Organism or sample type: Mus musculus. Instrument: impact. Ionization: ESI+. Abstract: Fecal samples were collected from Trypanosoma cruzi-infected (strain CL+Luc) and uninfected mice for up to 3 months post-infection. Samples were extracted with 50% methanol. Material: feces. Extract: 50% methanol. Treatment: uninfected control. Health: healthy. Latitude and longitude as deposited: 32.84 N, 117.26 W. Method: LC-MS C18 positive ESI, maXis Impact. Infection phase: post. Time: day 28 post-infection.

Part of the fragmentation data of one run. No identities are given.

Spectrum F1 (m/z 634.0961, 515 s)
"Product m/z","Relative"
"108.0914","4312"
"117.0963","7964"
"133.0899","2365"
"157.1273","2629"
"175.1380","7085"
"233.1791","3450"
"313.1998","2489"
"331.2106","3066"
"389.2534","8096"
"390.2565","2566"
"447.2936","10000"
"448.2957","2489"
"505.3350","5947"
"506.3413","2754"
"563.3765","5537"
"583.3336","2052"
"621.4183","4673"
"622.4170","2003"

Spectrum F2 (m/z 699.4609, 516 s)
"Product m/z","Relative"
"87.0492","246"
"99.0868","201"
"117.0963","630"
"133.0903","328"
"157.1232","253"
"175.1369","585"
"186.1261","193"
"233.1812","190"
"313.2018","239"
"389.2199","274"
"389.2510","367"
"447.2686","283"
"505.3141","229"
"563.3713","253"
"621.3796","255"
"639.4190","215"
"697.4271","244"
"699.4587","10000"

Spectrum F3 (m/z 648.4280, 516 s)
"Product m/z","Relative"
"99.0864","578"
"115.0802","505"
"117.0959","1553"
"133.0892","383"
"175.1375","817"
"233.1796","527"
"313.2066","467"
"331.2107","389"
"389.2496","908"
"403.2330","456"
"447.2946","879"
"505.3362","585"
"612.4153","3176"
"612.9192","2340"
"613.4226","636"
"645.0815","540"
"645.4168","1014"
"648.4249","10000"

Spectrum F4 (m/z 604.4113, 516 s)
"Product m/z","Relative"
"89.0661","5444"
"99.0866","2798"
"117.0960","10000"
"133.0913","7969"
"144.0814","3970"
"157.1286","3264"
"175.1367","5039"
"177.1170","4045"
"313.2051","3232"
"331.2134","3564"
"369.3519","5610"
"375.2200","4075"
"389.2536","8555"
"437.2343","3323"
"447.2939","5894"
"462.2853","2781"
"505.3333","4089"
"563.3795","4121"

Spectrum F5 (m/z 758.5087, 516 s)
"Product m/z","Relative"
"99.0857","290"
"115.0801","303"
"117.0968","890"
"157.1085","323"
"157.1260","318"
"175.1372","967"
"186.1284","445"
"389.2511","498"
"391.2298","302"
"447.2962","630"
"449.2684","281"
"505.3356","445"
"563.3791","316"
"623.3935","386"
"681.4388","362"
"739.4815","388"
"754.9806","353"
"758.5098","10000"

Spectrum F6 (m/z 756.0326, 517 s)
"Product m/z","Relative"
"87.0508","2861"
"115.0806","3071"
"117.0967","10000"
"157.1089","2927"
"157.1265","3445"
"175.1387","9453"
"177.1186","2844"
"186.1266","2661"
"233.1768","5249"
"389.2551","4238"
"447.2929","3118"
"505.3320","3528"
"507.3225","2216"
"565.3605","2379"
"623.3976","2798"
"681.4349","2625"
"739.4841","3884"
"754.4820","3601"

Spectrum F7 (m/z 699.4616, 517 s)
"Product m/z","Relative"
"99.0869","240"
"117.0597","190"
"117.0968","403"
"133.0907","179"
"157.1081","220"
"157.1296","192"
"175.1368","463"
"233.1781","315"
"389.2161","255"
"389.2521","265"
"447.2616","345"
"447.2913","321"
"505.3054","286"
"563.3379","225"
"621.3887","186"
"670.4598","358"
"670.9593","212"
"699.4607","10000"

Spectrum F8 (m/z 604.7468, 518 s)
"Product m/z","Relative"
"117.0953","8237"
"133.0917","3999"
"157.1264","2598"
"175.1373","5718"
"177.1152","2500"
"233.1781","3467"
"313.2008","3599"
"331.2130","4468"
"371.2440","2435"
"389.2536","10000"
"390.2542","2805"
"437.2383","3750"
"447.2943","8716"
"462.2819","3174"
"495.2792","3457"
"505.3353","5356"
"553.3180","4673"
"563.3803","4250"

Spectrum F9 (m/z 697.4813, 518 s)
"Product m/z","Relative"
"99.0866","3015"
"115.0813","3220"
"117.0596","2920"
"117.0961","10000"
"133.0917","3779"
"175.1378","6304"
"186.1293","2957"
"233.1787","3794"
"331.2140","2537"
"389.2184","2529"
"389.2559","4058"
"447.2618","3081"
"447.2971","3801"
"505.3012","4624"
"505.3387","2573"
"563.3423","3242"
"670.4592","4192"
"679.4247","3015"

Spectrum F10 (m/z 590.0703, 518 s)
"Product m/z","Relative"
"99.0864","2710"
"115.0807","3118"
"117.0966","8721"
"133.0901","3208"
"157.1267","3174"
"175.1374","3516"
"233.1753","3718"
"313.2011","6055"
"331.2123","5068"
"371.2417","4829"
"389.2543","10000"
"393.2134","4910"
"440.2706","2676"
"447.2928","6802"
"451.2513","2903"
"505.3341","4602"
"563.3751","4365"
"567.3347","4150"

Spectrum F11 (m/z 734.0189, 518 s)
"Product m/z","Relative"
"99.0863","4490"
"115.0812","3909"
"117.0968","10000"
"157.1279","4895"
"175.1365","7612"
"186.1280","3909"
"233.1797","4907"
"389.2520","4688"
"405.2520","3062"
"447.2947","5024"
"463.2902","3955"
"505.3336","2981"
"521.3338","2981"
"579.3662","3225"
"637.4134","4629"
"695.4575","3921"
"731.4590","2690"
"732.4674","4697"

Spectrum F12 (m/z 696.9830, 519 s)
"Product m/z","Relative"
"117.0604","4177"
"117.0967","10000"
"133.0911","3313"
"157.1268","4468"
"175.1374","7349"
"186.1283","4854"
"233.1795","4177"
"389.2188","4944"
"389.2535","4934"
"447.2624","5303"
"447.2930","4688"
"505.3040","3682"
"563.3494","3647"
"621.3865","4792"
"670.4580","4424"
"679.4230","3569"
"693.4670","6387"
"693.9738","4036"

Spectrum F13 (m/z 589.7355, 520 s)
"Product m/z","Relative"
"89.0649","3083"
"117.0964","7744"
"133.0913","4749"
"144.0822","2983"
"175.1380","5933"
"313.2026","5195"
"331.2158","4111"
"371.2424","3843"
"389.2533","9395"
"393.2072","4949"
"411.2521","2849"
"447.2947","10000"
"451.2530","3230"
"469.2925","4368"
"505.3359","5610"
"509.2910","2649"
"563.3790","5742"
"567.3361","5879"

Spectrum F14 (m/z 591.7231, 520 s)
"Product m/z","Relative"
"89.0652","414"
"115.0816","417"
"117.0963","1060"
"133.0903","432"
"175.1368","577"
"313.2039","568"
"331.2113","612"
"389.2521","1189"
"393.2100","732"
"411.2551","596"
"447.2956","1617"
"451.2548","497"
"498.3116","448"
"505.3365","1152"
"527.3301","411"
"563.3724","612"
"567.3360","692"
"591.7220","10000"

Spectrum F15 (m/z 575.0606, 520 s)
"Product m/z","Relative"
"115.0795","2566"
"117.0964","9087"
"133.0909","4761"
"175.1371","6294"
"177.1157","3398"
"233.1793","2698"
"313.2021","3359"
"331.2121","5479"
"349.1844","6152"
"389.2473","8662"
"393.2132","2671"
"407.2294","3096"
"429.2870","2976"
"447.2905","10000"
"505.3369","6572"
"506.3322","2805"
"523.3127","2473"
"563.3782","3584"

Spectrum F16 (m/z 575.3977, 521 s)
"Product m/z","Relative"
"115.0803","3257"
"117.0957","10000"
"133.0924","2267"
"175.1351","6001"
"233.1766","2917"
"313.2003","3792"
"331.2109","5093"
"349.1846","3884"
"371.2423","2651"
"389.2524","8940"
"407.2297","4023"
"429.2849","2581"
"447.2951","9268"
"448.2932","2477"
"465.2709","2361"
"505.3397","6685"
"523.3117","3442"
"563.3801","3813"

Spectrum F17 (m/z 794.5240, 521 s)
"Product m/z","Relative"
"87.0499","275"
"103.0453","260"
"115.0794","302"
"117.0963","756"
"157.1086","328"
"157.1268","396"
"175.1374","803"
"186.1285","386"
"233.1777","302"
"389.2569","309"
"405.2098","275"
"447.2965","353"
"463.2520","257"
"579.3391","362"
"637.3756","277"
"695.4194","347"
"753.4677","403"
"794.5214","10000"

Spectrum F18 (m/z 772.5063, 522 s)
"Product m/z","Relative"
"99.0867","314"
"117.0971","667"
"157.1093","307"
"157.1266","405"
"175.1383","451"
"186.1281","416"
"233.1800","312"
"389.2523","395"
"419.2311","326"
"447.2954","408"
"477.2702","288"
"505.3355","281"
"535.3093","258"
"593.3500","276"
"651.3956","396"
"709.4389","415"
"767.4766","351"
"772.5094","10000"

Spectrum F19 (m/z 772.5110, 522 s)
"Product m/z","Relative"
"99.0855","255"
"115.0821","273"
"117.0966","791"
"157.1093","307"
"157.1263","270"
"175.1375","641"
"186.1295","306"
"233.1787","342"
"389.2539","421"
"419.2292","298"
"447.2944","375"
"477.2704","260"
"535.3094","286"
"593.3520","365"
"651.3964","335"
"709.4360","311"
"767.4766","360"
"772.5096","10000"

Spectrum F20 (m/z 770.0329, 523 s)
"Product m/z","Relative"
"99.0869","2583"
"103.0451","3303"
"115.0796","3469"
"117.0967","10000"
"157.1085","3435"
"157.1275","4612"
"175.1380","7559"
"186.1288","2686"
"233.1792","4485"
"389.2560","4629"
"419.2313","3638"
"447.2964","4502"
"505.3404","3296"
"563.3773","2761"
"593.3539","2812"
"709.4348","3477"
"766.5112","3550"
"767.4793","4045"

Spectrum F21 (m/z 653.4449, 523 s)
"Product m/z","Relative"
"87.0514","2512"
"89.0644","2754"
"115.0802","2627"
"117.0958","10000"
"133.0912","8740"
"144.0828","3599"
"166.0946","2430"
"175.1384","6699"
"177.1175","3333"
"233.1819","2407"
"361.2213","2338"
"389.2466","3496"
"447.2950","4792"
"505.3346","3264"
"563.3807","2651"
"593.3857","2605"
"621.4174","2651"
"650.4235","2859"

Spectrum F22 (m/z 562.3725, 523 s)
"Product m/z","Relative"
"89.0662","497"
"117.0960","1216"
"133.0908","880"
"175.1378","814"
"233.1802","768"
"305.1584","607"
"313.2007","761"
"331.2097","463"
"363.2015","494"
"389.2515","1019"
"447.2934","1943"
"454.2832","458"
"483.3043","763"
"505.3363","911"
"537.3262","604"
"559.3843","732"
"560.3793","625"
"562.3726","10000"

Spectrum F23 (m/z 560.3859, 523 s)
"Product m/z","Relative"
"99.0858","2625"
"115.0823","2888"
"117.0952","5264"
"133.0910","2434"
"157.1254","2302"
"175.1376","5688"
"305.1618","4458"
"313.2011","4077"
"331.2133","3152"
"363.2003","2888"
"371.2434","2317"
"389.2534","6963"
"396.2459","2800"
"447.2967","10000"
"479.2845","2786"
"487.3231","2698"
"505.3390","4443"
"560.3879","2346"

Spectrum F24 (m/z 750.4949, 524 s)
"Product m/z","Relative"
"117.0963","835"
"157.1270","310"
"175.1373","530"
"186.1286","387"
"389.2501","355"
"433.2438","341"
"447.2941","413"
"491.2852","296"
"549.3261","287"
"607.3686","331"
"665.4098","294"
"723.4528","302"
"747.4864","898"
"747.8196","1289"
"748.1555","779"
"748.4912","419"
"748.8154","265"
"750.4950","10000"

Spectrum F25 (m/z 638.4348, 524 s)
"Product m/z","Relative"
"89.0653","3521"
"99.0859","3088"
"115.0812","3601"
"117.0962","10000"
"133.0899","7881"
"157.1086","3030"
"175.1367","7715"
"177.1170","5352"
"233.1787","3169"
"313.2026","3311"
"331.2087","3530"
"389.2547","5884"
"419.2649","3601"
"447.2958","6587"
"505.3329","6968"
"563.3752","3718"
"635.4149","3928"
"635.7458","3706"

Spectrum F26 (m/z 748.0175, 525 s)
"Product m/z","Relative"
"99.0874","2907"
"103.0440","3140"
"115.0795","2946"
"117.0969","10000"
"157.1260","3599"
"175.1386","6790"
"186.1283","3405"
"233.1775","5060"
"389.2532","4075"
"433.2427","2823"
"447.2936","3378"
"491.2819","3670"
"505.3360","2946"
"607.3644","3720"
"744.5041","2998"
"744.8525","3971"
"745.1812","5087"
"745.5145","5456"

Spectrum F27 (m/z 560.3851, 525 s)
"Product m/z","Relative"
"89.0660","3017"
"117.0955","8592"
"175.1381","4654"
"186.1271","2846"
"305.1558","4224"
"313.2045","4396"
"331.2128","4109"
"371.2448","5028"
"389.2531","9283"
"447.2944","10000"
"448.3038","3132"
"454.2889","3449"
"479.2947","2874"
"505.3430","7240"
"537.3300","4769"
"557.3603","3822"
"557.7034","2788"
"560.3796","4626"

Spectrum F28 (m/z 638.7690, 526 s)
"Product m/z","Relative"
"87.0496","1855"
"89.0657","2671"
"99.0860","2148"
"117.0963","10000"
"133.0898","4985"
"175.1371","5845"
"233.1786","1953"
"313.2005","2483"
"331.2146","1813"
"371.2453","2239"
"389.2544","3521"
"447.2932","4546"
"481.2580","2559"
"505.3377","4331"
"539.3030","2218"
"563.3771","3813"
"597.3500","1820"
"621.4154","3215"

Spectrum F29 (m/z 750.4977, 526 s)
"Product m/z","Relative"
"87.0505","302"
"103.0438","284"
"117.0958","676"
"157.1271","255"
"175.1381","571"
"233.1779","293"
"313.2010","268"
"389.2527","379"
"433.2449","258"
"447.2959","457"
"607.3674","247"
"665.4089","323"
"723.4579","262"
"747.4866","991"
"747.8201","970"
"748.1597","821"
"748.4932","473"
"750.4944","10000"

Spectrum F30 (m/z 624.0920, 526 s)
"Product m/z","Relative"
"89.0656","3931"
"99.0857","3318"
"115.0793","3076"
"117.0957","9917"
"133.0914","5054"
"157.1273","4336"
"175.1377","5513"
"177.1181","5664"
"233.1805","3733"
"389.2542","4924"
"405.2488","2739"
"447.2955","5815"
"505.3376","4612"
"563.3752","3086"
"620.7426","2717"
"621.0668","2428"
"621.4159","4902"
"622.0272","10000"

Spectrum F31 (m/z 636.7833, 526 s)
"Product m/z","Relative"
"99.0854","3530"
"115.0807","3779"
"117.0958","9570"
"133.0926","2883"
"144.0818","3196"
"157.1269","4189"
"175.1369","4136"
"233.1791","4407"
"313.2013","3110"
"389.2525","10000"
"429.2867","3564"
"447.2913","9199"
"481.2651","3381"
"505.3325","5205"
"563.3851","4092"
"597.3455","4719"
"611.0707","2893"
"621.4230","3586"

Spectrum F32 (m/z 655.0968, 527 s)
"Product m/z","Relative"
"99.0868","711"
"117.0964","2097"
"133.0918","709"
"157.1279","808"
"175.1376","1702"
"233.1774","634"
"313.1997","897"
"331.2129","903"
"389.2532","1892"
"447.2960","2030"
"448.2880","673"
"505.3341","1793"
"535.3256","608"
"563.3785","1175"
"583.3318","622"
"621.4234","1254"
"641.3723","992"
"655.0972","10000"

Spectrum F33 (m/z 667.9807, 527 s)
"Product m/z","Relative"
"99.0863","3086"
"115.0808","2610"
"117.0964","10000"
"157.1082","2751"
"157.1269","3213"
"175.1378","7402"
"186.1272","2910"
"233.1798","5225"
"313.2024","3237"
"331.2131","3413"
"389.2549","8926"
"447.2943","9722"
"448.2986","2622"
"505.3364","7764"
"563.3798","6416"
"621.4208","5176"
"664.4313","3833"
"664.7614","2927"

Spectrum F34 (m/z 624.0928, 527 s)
"Product m/z","Relative"
"99.0858","2815"
"117.0963","10000"
"133.0917","5596"
"175.1371","5420"
"177.1180","4214"
"233.1787","3674"
"331.2102","3250"
"389.2525","6943"
"437.2366","3450"
"447.2939","7646"
"491.3072","4387"
"505.3349","6909"
"520.3229","3223"
"553.3251","3892"
"563.3808","5107"
"611.3677","3572"
"621.4147","6992"
"622.0242","5732"

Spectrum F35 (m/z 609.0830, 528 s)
"Product m/z","Relative"
"99.0866","4009"
"117.0963","10000"
"133.0908","5762"
"175.1381","8706"
"177.1158","3044"
"233.1781","3853"
"313.2004","4397"
"331.2101","3792"
"389.2531","8452"
"419.2623","3369"
"433.2747","3127"
"447.2943","9565"
"505.3329","4685"
"556.3550","3069"
"563.3801","3127"
"567.3326","3418"
"606.0607","4238"
"606.3934","3733"

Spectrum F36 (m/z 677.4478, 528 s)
"Product m/z","Relative"
"115.0815","620"
"117.0964","1086"
"133.0902","457"
"175.1353","886"
"177.1166","415"
"233.1774","400"
"331.2115","418"
"389.2598","492"
"403.2347","504"
"447.2995","640"
"461.2751","495"
"641.4391","1887"
"641.9385","2003"
"642.4418","735"
"674.1028","1471"
"674.4388","1383"
"674.7809","826"
"677.4479","10000"

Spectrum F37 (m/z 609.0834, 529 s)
"Product m/z","Relative"
"87.0497","2957"
"89.0640","2805"
"115.0809","3271"
"117.0958","10000"
"133.0908","5947"
"157.1093","2915"
"157.1277","3560"
"175.1382","7568"
"331.2104","4287"
"389.2516","9214"
"393.2079","5693"
"447.2958","7925"
"451.2542","3162"
"469.2885","2839"
"505.3355","6533"
"563.3735","4033"
"567.3416","4050"
"606.3981","3152"

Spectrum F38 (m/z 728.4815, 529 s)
"Product m/z","Relative"
"99.0870","317"
"117.0594","221"
"117.0963","585"
"157.1084","353"
"157.1267","249"
"175.1376","623"
"186.1268","318"
"233.1798","414"
"389.2207","261"
"389.2521","477"
"447.2632","349"
"447.2913","482"
"505.3271","355"
"563.3442","375"
"621.3814","246"
"679.4258","347"
"699.4861","232"
"728.4816","10000"

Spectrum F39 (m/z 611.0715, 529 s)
"Product m/z","Relative"
"99.0852","449"
"117.0952","796"
"133.0911","652"
"175.1387","581"
"313.2017","602"
"331.2105","638"
"371.2419","468"
"389.2531","1166"
"393.2143","667"
"447.2939","1254"
"451.2476","364"
"469.2874","338"
"505.3372","998"
"506.3400","356"
"563.3776","740"
"567.3340","596"
"609.3688","491"
"611.0677","10000"

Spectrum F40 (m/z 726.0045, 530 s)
"Product m/z","Relative"
"115.0812","4404"
"117.0603","2830"
"117.0957","10000"
"157.1251","2494"
"175.1365","6582"
"233.1783","3311"
"389.2198","2935"
"389.2523","5088"
"447.2601","3137"
"447.2911","3391"
"505.3001","3618"
"505.3323","2834"
"563.3431","2856"
"621.3804","4209"
"679.4222","2467"
"703.7924","2620"
"722.4994","3794"
"722.9931","3096"

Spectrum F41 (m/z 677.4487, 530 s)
"Product m/z","Relative"
"87.0484","508"
"115.0802","652"
"117.0963","1301"
"133.0906","726"
"175.1373","745"
"177.1169","664"
"389.2563","533"
"447.2949","651"
"641.4407","1583"
"641.9367","966"
"642.4424","649"
"674.1077","6743"
"674.4438","10000"
"674.7775","6748"
"675.1122","3005"
"675.4410","1113"
"675.7784","473"
"677.4471","5435"

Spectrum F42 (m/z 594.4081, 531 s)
"Product m/z","Relative"
"115.0802","3501"
"117.0959","9355"
"133.0914","4705"
"157.1280","3313"
"175.1385","8555"
"177.1161","3035"
"233.1812","3591"
"313.2032","3484"
"331.2107","4497"
"349.1844","5449"
"389.2509","10000"
"407.2266","3259"
"447.2917","9146"
"476.2986","3303"
"505.3334","9253"
"523.3093","3511"
"563.3738","6680"
"581.3538","6338"

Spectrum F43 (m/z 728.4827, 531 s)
"Product m/z","Relative"
"99.0864","294"
"117.0604","282"
"117.0964","941"
"157.1269","354"
"175.1377","500"
"186.1264","242"
"233.1800","370"
"331.2092","262"
"389.2507","634"
"447.2544","349"
"447.2934","461"
"505.3297","343"
"563.3453","299"
"563.3746","261"
"621.3800","281"
"679.4335","336"
"699.4861","355"
"728.4818","10000"

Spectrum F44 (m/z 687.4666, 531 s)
"Product m/z","Relative"
"87.0495","2764"
"89.0640","3308"
"99.0858","4597"
"115.0791","4351"
"117.0957","10000"
"133.0919","7080"
"144.0827","4041"
"175.1373","8813"
"177.1177","4041"
"233.1781","2751"
"447.2943","4702"
"563.3642","2620"
"579.3677","2556"
"609.3774","2991"
"623.3959","2495"
"684.1122","3401"
"684.4484","4360"
"685.7123","2671"

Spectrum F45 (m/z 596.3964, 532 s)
"Product m/z","Relative"
"115.0797","393"
"117.0961","1398"
"133.0910","670"
"175.1376","715"
"313.2023","416"
"331.2124","512"
"349.1851","698"
"371.2400","418"
"389.2539","1375"
"407.2274","456"
"418.2607","465"
"447.2914","1484"
"448.2957","339"
"505.3332","1469"
"506.3382","444"
"563.3726","801"
"581.3528","690"
"596.3939","10000"

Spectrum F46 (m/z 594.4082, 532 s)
"Product m/z","Relative"
"115.0801","2659"
"117.0960","6929"
"133.0917","3628"
"175.1370","4082"
"233.1793","2781"
"313.1996","2549"
"331.2119","4055"
"349.1870","4937"
"389.2517","10000"
"407.2255","3694"
"418.2573","2625"
"447.2900","9683"
"465.2696","2842"
"505.3345","4780"
"523.3112","3560"
"563.3729","5747"
"581.3511","4182"
"592.3893","2705"

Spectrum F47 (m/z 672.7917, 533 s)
"Product m/z","Relative"
"89.0657","328"
"99.0867","254"
"115.0795","254"
"117.0965","894"
"133.0922","529"
"144.0821","267"
"175.1377","548"
"177.1178","362"
"233.1792","292"
"371.2368","230"
"389.2472","244"
"477.3026","240"
"641.4279","273"
"669.4485","1519"
"669.7674","428"
"669.9526","1565"
"670.4581","10000"
"670.9592","6846"

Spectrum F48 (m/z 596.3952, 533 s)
"Product m/z","Relative"
"117.0962","1333"
"133.0907","511"
"175.1376","648"
"233.1766","409"
"313.2000","518"
"331.2108","534"
"349.1882","703"
"371.2437","575"
"389.2509","1497"
"407.2313","384"
"447.2923","1435"
"476.2984","496"
"505.3340","930"
"506.3348","347"
"523.3093","428"
"563.3730","766"
"581.3528","450"
"596.3947","10000"

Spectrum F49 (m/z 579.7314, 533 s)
"Product m/z","Relative"
"117.0963","10000"
"133.0905","3088"
"175.1362","6738"
"305.1572","4819"
"313.2027","5718"
"331.2121","4238"
"363.2051","4414"
"371.2430","3550"
"389.2556","9980"
"396.2456","2803"
"425.2664","3308"
"447.2932","6616"
"448.2977","3101"
"479.2863","3198"
"505.3329","8892"
"512.3307","3538"
"537.3271","3965"
"563.3799","6460"

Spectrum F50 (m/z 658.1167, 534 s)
"Product m/z","Relative"
"87.0509","3052"
"89.0659","4373"
"99.0858","4851"
"115.0809","4397"
"117.0962","10000"
"133.0904","6416"
"157.1266","3091"
"175.1375","6118"
"177.1178","4167"
"389.2497","4548"
"391.2337","2771"
"447.2950","4775"
"505.3362","3235"
"563.3765","3257"
"621.4236","3030"
"637.4149","2878"
"655.0970","4980"
"655.4311","3774"

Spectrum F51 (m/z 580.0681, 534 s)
"Product m/z","Relative"
"115.0812","2810"
"117.0965","7788"
"175.1389","5620"
"299.1412","5576"
"305.1615","3145"
"313.2024","3743"
"331.2114","4634"
"363.2015","3164"
"371.2426","2698"
"389.2543","10000"
"390.2588","2981"
"429.2892","2656"
"447.2951","9136"
"454.2927","2810"
"479.2818","3174"
"505.3396","4939"
"537.3270","3367"
"563.3765","4575"

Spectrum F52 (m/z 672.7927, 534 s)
"Product m/z","Relative"
"87.0504","450"
"89.0657","498"
"99.0874","598"
"117.0967","1110"
"133.0905","625"
"157.1271","439"
"175.1379","564"
"177.1175","416"
"233.1788","441"
"389.2503","545"
"447.2928","617"
"505.3351","523"
"563.3738","525"
"669.4506","1846"
"669.7695","416"
"669.9556","1276"
"670.4588","10000"
"670.9604","6670"

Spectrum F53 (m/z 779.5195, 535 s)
"Product m/z","Relative"
"99.0862","252"
"117.0966","787"
"157.1099","287"
"157.1265","278"
"175.1376","539"
"186.1290","341"
"233.1789","295"
"375.2032","257"
"389.2535","441"
"433.2435","298"
"447.2968","544"
"505.3365","389"
"549.3308","296"
"607.3690","303"
"621.4173","263"
"665.4085","367"
"723.4529","281"
"779.5175","10000"

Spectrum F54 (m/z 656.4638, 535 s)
"Product m/z","Relative"
"89.0653","3013"
"99.0865","3135"
"115.0799","3782"
"117.0961","9092"
"133.0904","7988"
"157.1289","4871"
"175.1383","10000"
"177.1172","5845"
"389.2537","5552"
"447.2934","4448"
"505.3328","4585"
"593.3874","2764"
"621.4219","2729"
"651.4301","2979"
"653.3980","3281"
"654.0871","3489"
"654.4210","3125"
"654.7601","4404"

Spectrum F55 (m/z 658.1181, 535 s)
"Product m/z","Relative"
"89.0661","5527"
"99.0864","3076"
"115.0809","5220"
"117.0958","10000"
"133.0910","7686"
"175.1384","5996"
"177.1170","5420"
"233.1779","4243"
"313.2028","3538"
"389.2535","4111"
"447.2962","6328"
"505.3373","5659"
"549.3593","3076"
"563.3796","3984"
"597.3455","2419"
"651.4243","2256"
"655.0985","2622"
"655.4211","3320"

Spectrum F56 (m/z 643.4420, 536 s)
"Product m/z","Relative"
"99.0861","3259"
"117.0958","10000"
"133.0917","6738"
"175.1389","6860"
"177.1168","3350"
"233.1790","3120"
"313.2000","3481"
"377.2200","3635"
"389.2545","3611"
"447.2944","4495"
"463.2885","2998"
"477.3027","2932"
"505.3448","2876"
"563.3724","3186"
"640.0820","5864"
"640.4156","6011"
"640.7537","3521"
"641.4316","2925"

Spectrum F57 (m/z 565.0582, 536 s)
"Product m/z","Relative"
"117.0966","8652"
"133.0910","5513"
"157.1298","3242"
"175.1368","4004"
"233.1798","2966"
"261.1341","2886"
"329.1955","2561"
"331.2129","5605"
"371.2439","4148"
"377.2185","4197"
"389.2526","8413"
"390.2581","3745"
"432.2711","2708"
"435.2588","3242"
"447.2972","10000"
"493.2991","2673"
"505.3374","6387"
"563.3824","7310"

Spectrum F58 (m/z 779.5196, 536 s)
"Product m/z","Relative"
"99.0872","321"
"115.0804","280"
"117.0965","732"
"157.1087","357"
"157.1262","385"
"175.1384","586"
"186.1286","477"
"233.1792","330"
"389.2538","553"
"447.2970","385"
"491.2858","287"
"505.3338","273"
"549.3267","328"
"563.3768","335"
"607.3719","349"
"665.4128","336"
"723.4551","388"
"779.5176","10000"

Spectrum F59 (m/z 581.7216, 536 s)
"Product m/z","Relative"
"87.0508","600"
"117.0972","1795"
"175.1379","899"
"299.1422","5637"
"300.1418","600"
"313.2044","739"
"331.2144","677"
"363.2029","733"
"389.2526","1807"
"421.2401","730"
"425.2675","610"
"447.2966","1450"
"454.2880","514"
"505.3342","1364"
"506.3416","588"
"537.3193","536"
"563.3916","656"
"581.7185","10000"

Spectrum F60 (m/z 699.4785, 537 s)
"Product m/z","Relative"
"117.0962","685"
"157.1081","285"
"175.1384","430"
"186.1285","259"
"233.1782","232"
"313.2011","201"
"331.2118","271"
"371.2430","187"
"389.2539","650"
"447.2963","737"
"448.2992","192"
"505.3370","715"
"506.3424","201"
"563.3800","541"
"564.3822","195"
"621.4212","422"
"679.4626","391"
"699.4798","10000"
